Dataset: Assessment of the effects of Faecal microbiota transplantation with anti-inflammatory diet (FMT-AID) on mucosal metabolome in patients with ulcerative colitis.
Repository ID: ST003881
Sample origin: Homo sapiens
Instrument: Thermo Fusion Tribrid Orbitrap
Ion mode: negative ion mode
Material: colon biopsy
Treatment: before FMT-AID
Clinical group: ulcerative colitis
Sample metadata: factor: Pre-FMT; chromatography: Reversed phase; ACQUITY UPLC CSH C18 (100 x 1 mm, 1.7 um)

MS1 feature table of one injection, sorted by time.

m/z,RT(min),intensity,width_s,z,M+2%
316.8540,1.35,1.1e4,20,-,-
200.9219,1.35,8.4e3,18,-,-
223.8316,1.38,6.4e4,41,-,-
157.8627,1.38,3.7e4,53,-,-
136.9175,1.38,2.1e4,39,-,-
176.8367,1.38,1.9e4,35,-,-
314.8963,1.38,1.2e4,23,-,-
341.7934,1.38,1.2e4,21,-,-
315.8534,1.38,8.5e3,14,-,-
169.8994,1.38,7.9e3,18,-,-
216.8988,1.41,4.3e4,32,-,-
336.8876,1.41,2.5e4,37,-,-
96.9715,1.41,2.2e4,18,-,-
300.0259,1.41,1.3e4,9,-,-
287.0523,1.41,1.2e4,37,-,-
276.8844,1.41,1.0e4,18,-,-
274.8576,1.41,1.0e4,9,-,-
403.7939,1.41,8.8e3,11,-,-
212.8869,1.44,3.3e4,32,-,-
216.9191,1.44,2.3e4,28,-,-
318.7045,1.44,1.7e4,37,-,-
222.8423,1.44,1.6e4,28,-,-
218.8959,1.44,1.5e4,30,-,-
161.9136,1.44,1.1e4,27,-,-
233.8604,1.44,9.8e3,20,-,-
343.7905,1.44,8.4e3,14,-,-
208.9536,1.47,5.5e4,23,-,-
217.8834,1.47,2.2e4,25,-,-
214.8841,1.47,2.2e4,30,-,-
318.9784,1.47,2.0e4,41,-,-
195.7804,1.47,1.7e4,11,-,-
181.9473,1.47,1.5e4,20,-,-
211.8940,1.47,1.2e4,21,-,-
386.0863,1.47,9.6e3,34,-,-
260.7675,1.47,9.5e3,28,-,-
114.0560,1.47,6.3e3,20,-,-
148.9800,1.50,3.8e4,20,-,-
157.0118,1.50,3.7e4,11,-,-
223.9181,1.50,3.6e4,21,-,-
218.9825,1.50,2.8e4,12,-,-
89.0334,1.50,2.7e4,11,-,-
91.0129,1.50,2.6e4,12,-,-
173.5387,1.50,2.5e4,37,-,-
210.9507,1.50,2.1e4,20,-,-
197.8379,1.50,2.1e4,28,-,-
233.9470,1.50,1.9e4,9,-,-
195.8406,1.50,1.6e4,27,-,-
198.9247,1.50,1.3e4,20,-,-
159.8600,1.50,1.1e4,44,-,-
225.9153,1.50,1.1e4,12,-,-
199.8354,1.50,9.7e3,14,-,-
125.0355,1.50,8.3e3,11,-,-
125.8731,1.53,4.7e4,57,-,-
203.7991,1.53,3.8e4,44,-,-
127.8701,1.53,3.1e4,48,-,-
197.8025,1.53,2.7e4,23,-,-
195.8058,1.53,2.2e4,16,-,-
114.0195,1.53,1.5e4,92,-,-
195.8180,1.53,1.5e4,34,-,-
197.8151,1.53,1.5e4,36,-,-
327.0101,1.53,1.5e4,27,-,-
294.0000,1.53,1.3e4,12,-,-
273.9664,1.53,1.3e4,9,-,-
226.8242,1.53,1.0e4,23,-,-
190.0181,1.53,7.0e3,27,-,-
199.0013,1.56,4.0e4,67,-,-
135.9019,1.56,3.0e4,34,-,-
241.7580,1.56,2.6e4,34,-,-
243.7554,1.56,1.8e4,34,-,-
380.0035,1.56,1.5e4,20,-,-
199.7995,1.56,1.4e4,27,-,-
358.0911,1.56,1.4e4,41,-,-
233.9966,1.56,1.3e4,11,-,-
286.9706,1.56,1.1e4,18,-,-
200.8055,1.59,5.7e4,43,-,-
166.0179,1.59,3.6e4,64,-,-
224.8270,1.59,3.0e4,32,-,-
222.8299,1.59,2.8e4,30,-,-
231.9996,1.59,2.6e4,20,-,-
166.9751,1.59,2.4e4,48,-,-
256.9965,1.59,2.2e4,37,-,-
613.1407,1.59,2.1e4,28,-,-
239.7605,1.59,1.5e4,39,-,-
170.8708,1.59,1.4e4,36,-,-
199.8103,1.59,1.4e4,48,-,-
469.7128,1.59,1.3e4,18,-,-
241.7935,1.59,1.2e4,30,-,-
166.8366,1.59,8.7e3,16,-,-
258.9936,1.59,8.1e3,16,-,-
138.9332,1.61,4.0e4,43,-,-
199.8996,1.61,1.6e4,30,-,-
181.9175,1.61,1.5e4,27,-,-
140.9303,1.61,1.3e4,37,-,-
297.7334,1.61,1.1e4,28,-,-
172.8712,1.61,1.0e4,20,-,-
128.8813,1.61,9.3e3,23,-,-
200.9039,1.61,8.5e3,12,-,-
197.8168,1.61,8.1e3,25,-,-
293.9822,1.61,6.5e3,20,-,-
272.0002,1.64,7.1e4,73,-,-
197.8036,1.64,2.8e4,12,-,-
189.8709,1.64,1.9e4,32,-,-
188.9076,1.64,1.4e4,32,-,-
314.7103,1.64,1.3e4,37,-,-
279.7673,1.64,1.2e4,36,-,-
168.9439,1.64,1.1e4,20,-,-
243.7906,1.64,1.0e4,23,-,-
176.8842,1.64,9.9e3,27,-,-
196.9440,1.64,9.3e3,18,-,-
214.8542,1.64,7.9e3,12,-,-
290.9292,1.64,7.9e3,7,-,-
112.0232,1.64,7.0e3,21,-,-
162.8423,1.67,3.0e4,44,-,-
316.7074,1.67,2.4e4,39,-,-
179.8421,1.67,2.4e4,23,-,-
152.8837,1.67,2.3e4,25,-,-
91.0136,1.67,2.1e4,16,-,-
206.9679,1.67,1.7e4,37,-,-
224.8831,1.67,1.4e4,18,-,-
158.8928,1.67,1.4e4,25,-,-
217.0831,1.67,1.3e4,28,-,-
168.9490,1.67,1.1e4,20,-,-
164.0353,1.67,9.9e3,25,-,-
292.9262,1.67,9.4e3,23,-,-
213.8734,1.67,8.1e3,21,-,-
358.0081,1.67,8.0e3,9,-,-
156.8955,1.70,9.0e4,25,-,-
217.8656,1.70,8.6e4,32,-,-
196.8115,1.70,8.4e4,43,-,-
443.6785,1.70,6.0e4,20,-,-
304.0634,1.70,3.0e4,46,-,-
164.8395,1.70,2.7e4,25,-,-
346.0561,1.70,2.5e4,21,-,-
96.9220,1.70,2.4e4,34,-,-
150.8866,1.70,2.4e4,25,-,-
222.8860,1.70,2.1e4,21,-,-
212.9702,1.70,1.6e4,43,-,-
266.9467,1.70,1.6e4,14,-,-
178.8788,1.70,1.0e4,14,-,-
172.8679,1.70,9.8e3,23,-,-
264.9982,1.70,9.0e3,7,-,-
254.9810,1.70,8.8e3,39,-,-
202.9978,1.70,7.7e3,7,-,-
366.0576,1.70,7.2e3,14,-,-
211.8742,1.70,6.9e3,9,-,-
439.6845,1.73,8.2e4,20,-,-
197.9024,1.73,5.3e4,30,-,-
437.6876,1.73,3.6e4,20,-,-
224.9799,1.73,3.2e4,11,-,-
164.8361,1.73,3.2e4,48,-,-
197.8135,1.73,3.0e4,44,-,-
187.8737,1.73,3.0e4,34,-,-
154.9187,1.73,2.6e4,34,-,-
197.8124,1.73,2.6e4,37,-,-
195.8156,1.73,2.1e4,39,-,-
146.8667,1.73,1.9e4,20,-,-
219.8627,1.73,1.7e4,25,-,-
244.0941,1.73,1.4e4,14,-,-
199.8735,1.73,1.4e4,30,-,-
467.7159,1.73,1.2e4,16,-,-
212.8571,1.73,1.0e4,18,-,-
156.0302,1.73,9.6e3,21,-,-
471.7100,1.73,7.9e3,16,-,-
180.8596,1.73,7.8e3,23,-,-
190.9047,1.73,7.4e3,12,-,-
130.8782,1.73,7.1e3,14,-,-
227.1291,1.73,6.7e3,9,-,-
227.8945,1.76,3.8e4,30,-,-
174.8872,1.76,3.1e4,30,-,-
133.0505,1.76,2.8e4,44,-,-
445.6756,1.76,2.1e4,20,-,-
144.8696,1.76,1.8e4,28,-,-
156.9158,1.76,1.1e4,18,-,-
185.0569,1.76,1.1e4,12,-,-
201.8706,1.76,9.7e3,20,-,-
161.8422,1.76,7.2e3,18,-,-
413.6502,1.76,6.9e3,12,-,-
137.0355,1.76,6.6e3,9,-,-
197.8029,1.79,3.3e4,28,-,-
195.8060,1.79,2.7e4,27,-,-
199.8000,1.79,1.5e4,39,-,-
202.8025,1.79,1.1e4,30,-,-
137.8989,1.79,1.1e4,25,-,-
210.8424,1.79,1.0e4,16,-,-
199.8363,1.79,9.7e3,27,-,-
155.0349,1.79,5.8e3,14,-,-
166.9243,1.82,5.3e4,32,-,-
318.0613,1.82,4.5e4,18,-,-
173.0049,1.82,3.6e4,11,-,-
286.9255,1.82,2.6e4,12,-,-
288.9225,1.82,2.5e4,11,-,-
197.8390,1.82,2.0e4,12,-,-
229.8744,1.82,2.0e4,34,-,-
195.8421,1.82,1.6e4,28,-,-
250.9489,1.82,1.6e4,11,-,-
315.8847,1.82,1.6e4,12,-,-
320.0583,1.82,1.4e4,16,-,-
317.8818,1.82,1.1e4,9,-,-
122.8940,1.82,9.8e3,36,-,-
136.9323,1.82,8.6e3,20,-,-
256.0941,1.82,7.7e3,11,-,-
118.0508,1.82,6.9e3,41,-,-
279.9081,1.85,6.6e4,16,-,-
104.9537,1.85,4.0e4,36,-,-
119.9469,1.85,3.4e4,36,-,-
161.8498,1.85,3.1e4,34,-,-
248.9786,1.85,3.1e4,18,-,-
281.9051,1.85,2.3e4,14,-,-
232.9149,1.85,2.1e4,34,-,-
203.0188,1.85,1.8e4,14,-,-
211.8309,1.85,1.6e4,39,-,-
192.9900,1.85,1.5e4,11,-,-
136.0282,1.85,1.3e4,14,-,-
181.0367,1.85,1.3e4,14,-,-
121.9439,1.85,1.2e4,36,-,-
252.9458,1.85,1.2e4,7,-,-
250.9756,1.85,1.2e4,11,-,-
165.8439,1.85,1.2e4,27,-,-
92.0253,1.85,9.5e3,7,-,-
290.9195,1.85,8.3e3,9,-,-
269.8452,1.85,6.1e3,14,-,-
164.0119,1.88,8.1e4,12,-,-
166.0090,1.88,3.2e4,12,-,-
177.8448,1.88,3.1e4,34,-,-
203.8444,1.88,3.1e4,27,-,-
163.8469,1.88,3.0e4,36,-,-
267.8482,1.88,2.9e4,30,-,-
128.0508,1.88,2.9e4,9,-,-
275.8799,1.88,2.5e4,32,-,-
179.8421,1.88,2.4e4,7,-,-
193.0240,1.88,1.2e4,30,-,-
253.9816,1.88,1.1e4,16,-,-
243.9527,1.88,1.1e4,7,-,-
181.8376,1.88,8.6e3,11,-,-
219.8455,1.91,4.7e4,28,-,-
247.9646,1.91,4.0e4,14,-,-
91.0130,1.91,3.7e4,18,-,-
221.8518,1.91,3.2e4,9,-,-
213.8893,1.91,2.4e4,9,-,-
223.8489,1.91,2.4e4,7,-,-
262.9292,1.91,2.4e4,14,-,-
341.8504,1.91,1.3e4,7,-,-
277.7702,1.91,1.3e4,32,-,-
339.8532,1.91,1.3e4,12,-,-
210.0173,1.91,1.3e4,14,-,-
249.9616,1.91,1.3e4,11,-,-
152.9863,1.91,9.7e3,71,-,-
298.9058,1.91,8.9e3,9,-,-
206.0492,1.91,7.7e3,16,-,-
128.0512,1.94,5.0e4,14,-,-
252.9003,1.94,4.9e4,11,-,-
247.9943,1.94,4.3e4,16,-,-
265.8511,1.94,3.8e4,32,-,-
264.0740,1.94,3.6e4,12,-,-
221.8426,1.94,3.3e4,21,-,-
258.8191,1.94,3.2e4,11,-,-
253.8270,1.94,3.1e4,11,-,-
254.8974,1.94,3.0e4,11,-,-
256.8221,1.94,2.8e4,11,-,-
128.0184,1.94,2.6e4,16,-,-
286.8817,1.94,2.3e4,7,-,-
261.8134,1.94,2.2e4,12,-,-
128.0397,1.94,1.5e4,11,-,-
312.9116,1.94,1.3e4,9,-,-
315.9520,1.94,1.2e4,11,-,-
300.9027,1.94,1.1e4,14,-,-
264.9813,1.94,8.2e3,21,-,-
302.0664,1.97,9.3e4,51,-,-
257.0781,1.97,8.9e4,11,1,-
348.8882,1.97,4.7e4,11,-,-
111.0086,1.97,4.3e4,34,-,-
358.0471,1.97,3.2e4,9,-,-
350.8853,1.97,2.7e4,11,-,-
317.8305,1.97,2.0e4,14,-,-
315.8335,1.97,1.9e4,14,-,-
348.0184,1.97,1.8e4,9,-,-
145.0141,1.97,1.8e4,62,-,-
290.9290,1.97,1.6e4,9,-,-
187.8610,1.97,1.3e4,9,-,-
132.8677,1.97,1.3e4,16,-,-
372.9741,1.97,1.1e4,9,-,-
396.1163,2.00,6.9e4,14,-,-
272.9579,2.00,6.1e4,18,-,-
136.8916,2.00,4.5e4,12,-,-
246.9346,2.00,3.9e4,9,-,-
247.9848,2.00,3.8e4,16,-,-
216.9853,2.00,3.6e4,21,-,-
128.0199,2.00,3.4e4,12,-,-
288.1204,2.00,3.0e4,14,-,-
395.1323,2.00,2.8e4,14,-,-
375.0260,2.00,2.5e4,11,-,-
267.9533,2.00,2.2e4,18,-,-
342.0445,2.00,2.1e4,14,-,-
135.8947,2.00,1.6e4,11,-,-
347.0473,2.00,1.4e4,9,-,-
248.9317,2.00,1.3e4,7,-,-
170.8332,2.00,1.2e4,7,-,-
287.9416,2.00,1.0e4,36,-,-
411.1272,2.00,1.0e4,12,-,-
163.8973,2.00,1.0e4,14,-,-
156.0301,2.00,8.3e3,16,-,-
119.9074,2.00,7.9e3,9,-,-
228.9680,2.00,7.7e3,11,-,-
290.9449,2.00,7.5e3,30,-,-
372.1050,2.03,8.9e4,14,1,-
227.9606,2.03,6.9e4,12,-,-
213.0130,2.03,6.9e4,14,-,-
275.0176,2.03,6.7e4,94,-,-
264.0103,2.03,3.6e4,18,-,-
325.9808,2.03,2.9e4,16,-,-
308.0543,2.03,2.8e4,16,-,-
259.0073,2.03,2.4e4,25,-,-
268.0440,2.03,2.1e4,18,-,-
322.9402,2.03,1.9e4,16,-,-
245.9469,2.03,1.2e4,36,-,-
221.0304,2.03,1.1e4,192,-,-
274.9836,2.03,9.2e3,9,-,-
331.9978,2.03,9.0e3,20,-,-
174.9779,2.03,8.3e3,20,-,-
213.8798,2.03,8.0e3,7,-,-
393.9682,2.03,7.2e3,9,-,-
191.0561,2.03,6.5e3,12,-,-
244.0464,2.06,3.0e4,21,-,-
173.0091,2.06,1.4e4,46,-,-
274.9725,2.06,1.2e4,46,-,-
340.9453,2.06,1.2e4,20,-,-
280.9893,2.06,1.1e4,32,-,-
229.9606,2.06,9.6e3,9,-,-
201.9062,2.06,8.0e3,41,-,-
98.9489,2.09,2.0e4,55,-,-
241.8921,2.09,1.9e4,108,-,-
213.0018,2.12,1.2e4,46,-,-
126.9049,2.12,9.3e3,30,-,-
296.9995,2.12,8.4e3,53,-,-
100.9459,2.12,8.2e3,20,-,-
161.0818,2.12,6.1e3,12,-,-
164.9569,2.15,5.8e4,112,-,-
261.9419,2.15,2.5e4,21,-,-
221.0780,2.15,1.8e4,11,-,-
267.0253,2.15,1.5e4,11,-,-
357.9243,2.15,1.5e4,28,-,-
307.9474,2.15,1.4e4,57,-,-
232.9446,2.15,1.4e4,106,-,-
404.1313,2.15,1.2e4,25,-,-
296.9476,2.15,1.1e4,11,-,-
175.0724,2.15,9.2e3,12,-,-
297.0382,2.15,9.1e3,9,-,-
236.9782,2.15,8.3e3,12,-,-
161.9356,2.15,8.3e3,57,-,-
185.0067,2.18,4.7e4,20,-,-
226.9276,2.18,2.0e4,105,-,-
271.0574,2.18,1.4e4,36,-,-
268.9594,2.18,1.3e4,12,-,-
391.9005,2.18,1.2e4,236,-,-
255.0124,2.18,1.0e4,7,-,-
234.9626,2.18,8.3e3,21,-,-
73.0293,2.21,6.0e4,20,-,-
361.0893,2.21,2.8e4,20,-,-
161.0091,2.21,2.3e4,30,-,-
146.9232,2.21,2.3e4,23,-,-
200.9718,2.21,2.2e4,18,-,-
201.9969,2.21,1.6e4,21,-,-
75.0095,2.21,9.5e3,16,-,-
246.9774,2.21,9.3e3,11,-,-
236.9688,2.21,9.2e3,12,-,-
385.1004,2.21,9.1e3,12,-,-
95.0249,2.21,8.0e3,16,-,-
188.0564,2.24,8.9e4,16,-,-
71.0136,2.24,7.2e4,34,-,-
206.9888,2.24,1.9e4,21,-,-
212.9807,2.24,1.6e4,27,-,-
216.9446,2.24,1.3e4,18,-,-
383.0847,2.24,1.2e4,30,-,-
172.9623,2.24,1.0e4,27,-,-
127.0035,2.24,9.2e3,18,-,-
234.9531,2.24,8.8e3,16,-,-
315.0811,2.24,7.9e3,12,-,-
103.9201,2.24,7.3e3,76,-,-
235.0395,2.24,6.6e3,12,-,-
183.0662,2.24,5.9e3,18,-,-
91.0129,2.27,4.2e4,25,-,-
152.0231,2.27,1.8e4,14,-,-
266.0285,2.27,1.6e4,21,-,-
231.0148,2.27,1.2e4,18,-,-
151.0293,2.27,1.1e4,9,-,-
214.0218,2.30,8.4e4,14,-,-
219.0136,2.30,5.1e4,14,-,-
244.9617,2.30,3.3e4,30,-,-
280.0690,2.30,1.6e4,12,-,-
280.9842,2.30,1.6e4,12,-,-
250.9516,2.30,1.5e4,16,-,-
277.9368,2.30,1.3e4,28,-,-
312.9492,2.30,1.3e4,28,-,-
115.0170,2.30,7.0e3,9,-,-
236.0038,2.33,1.9e4,18,-,-
204.0336,2.33,1.9e4,21,-,-
305.9318,2.33,1.8e4,34,-,-
287.0012,2.33,1.1e4,11,-,-
395.0959,2.33,9.0e3,21,-,-
108.0201,2.33,7.6e3,9,-,-
